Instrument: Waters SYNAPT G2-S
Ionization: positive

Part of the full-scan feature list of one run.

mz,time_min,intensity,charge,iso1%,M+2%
137.3291,6.33,2.0e3,-,-,-
135.0668,6.33,2.0e3,-,-,-
219.0363,6.33,1.8e3,-,-,-
337.2733,6.33,1.5e3,-,-,-
137.3429,6.33,1.2e3,-,-,-
619.2864,6.33,1.2e3,-,-,-
305.1602,6.41,6.5e3,-,-,-
635.0603,6.41,5.1e3,1,17,-
313.0513,6.41,5.0e3,-,-,-
619.0868,6.41,3.7e3,1,24,-
595.2824,6.41,3.5e3,-,-,-
498.2825,6.41,3.0e3,-,-,-
346.9982,6.41,2.5e3,-,-,-
367.0548,6.41,2.1e3,-,-,-
687.3156,6.41,2.0e3,-,-,-
775.3683,6.41,1.7e3,-,-,-
504.2703,6.41,1.4e3,-,-,-
611.2576,6.47,4.2e3,-,-,-
290.1964,6.47,4.0e3,-,-,-
578.3341,6.47,2.6e3,-,-,-
599.2658,6.47,2.2e3,-,-,-
622.3608,6.47,1.9e3,-,-,-
666.3891,6.47,1.8e3,-,-,-
430.2940,6.47,1.7e3,-,-,-
731.3408,6.47,1.6e3,-,-,-
271.2494,6.47,8.0e2,-,-,-
272.1974,6.47,7.1e2,-,-,-
229.1544,6.53,4.1e3,-,-,-
511.2128,6.53,3.5e3,-,-,-
308.2181,6.53,3.5e3,-,-,-
467.1878,6.53,3.4e3,-,-,-
456.3308,6.53,3.4e3,-,-,-
721.5041,6.53,2.6e3,-,-,-
806.5717,6.53,1.6e3,-,-,-
644.1569,6.53,1.1e3,-,-,-
786.5926,6.53,9.4e2,-,-,-
371.2258,6.53,9.0e2,-,-,-
188.1274,6.53,5.6e2,-,-,-
264.0539,6.61,7.1e3,-,-,-
204.0331,6.61,7.0e3,-,-,-
379.1356,6.61,6.6e3,-,-,-
210.0501,6.61,5.5e3,-,-,-
423.1613,6.61,5.2e3,-,-,-
226.0239,6.61,4.8e3,-,-,-
619.1613,6.61,4.5e3,1,42,-
149.0599,6.61,3.5e3,-,-,-
398.1735,6.61,2.7e3,-,-,-
363.1611,6.61,2.4e3,-,-,-
354.1833,6.61,2.3e3,-,-,-
639.1950,6.61,2.0e3,1,67,-
321.1314,6.61,1.7e3,-,-,-
365.1271,6.61,1.6e3,-,-,-
458.3454,6.61,1.2e3,-,-,-
633.3002,6.61,1.0e3,-,-,-
298.1855,6.61,9.8e2,-,-,-
271.2037,6.61,7.1e2,-,-,-
266.0740,6.67,7.0e3,-,-,-
191.0848,6.67,6.5e3,-,-,-
155.0815,6.67,6.2e3,-,-,-
694.1484,6.67,5.8e3,-,-,-
335.1094,6.67,5.4e3,-,-,-
112.0506,6.67,4.1e3,-,-,-
185.0981,6.67,3.9e3,-,-,-
595.3471,6.67,3.7e3,1,35,-
678.1727,6.67,3.0e3,-,-,-
280.1183,6.67,2.6e3,-,-,-
273.0485,6.67,2.2e3,-,-,-
525.3718,6.67,1.5e3,-,-,-
596.3445,6.67,1.3e3,-,-,-
234.1134,6.67,9.1e2,-,-,-
281.0082,6.75,7.3e3,-,-,-
179.0675,6.75,7.2e3,-,-,-
265.0344,6.75,6.3e3,-,-,-
404.1604,6.75,5.7e3,1,24,-
104.1070,6.75,5.4e3,-,-,-
130.0653,6.75,4.7e3,-,-,-
243.0441,6.75,4.7e3,-,-,-
249.0607,6.75,4.0e3,-,-,-
115.0543,6.75,3.6e3,-,-,-
117.0572,6.75,3.3e3,-,-,-
210.1235,6.75,3.1e3,-,-,-
160.0757,6.75,2.7e3,-,-,-
145.0759,6.75,1.8e3,-,-,-
158.0834,6.75,1.4e3,-,-,-
277.1050,6.75,1.2e3,-,-,-
262.1077,6.75,1.1e3,-,-,-
459.4755,6.75,7.3e2,-,-,-
593.3396,6.75,5.9e2,-,-,-
353.1831,6.81,5.4e3,-,-,-
112.1121,6.81,2.6e3,-,-,-
333.0666,6.81,2.5e3,-,-,-
124.0244,6.81,1.5e3,-,-,-
222.1699,6.81,1.3e3,-,-,-
439.1901,6.81,8.9e2,-,-,-
397.2533,6.81,8.3e2,-,-,-
203.1756,6.89,2.2e3,-,-,-
467.1582,6.89,2.1e3,-,-,-
664.4546,6.89,1.1e3,-,-,-
136.0756,6.89,8.0e2,-,-,-
360.0763,6.96,6.0e3,-,-,-
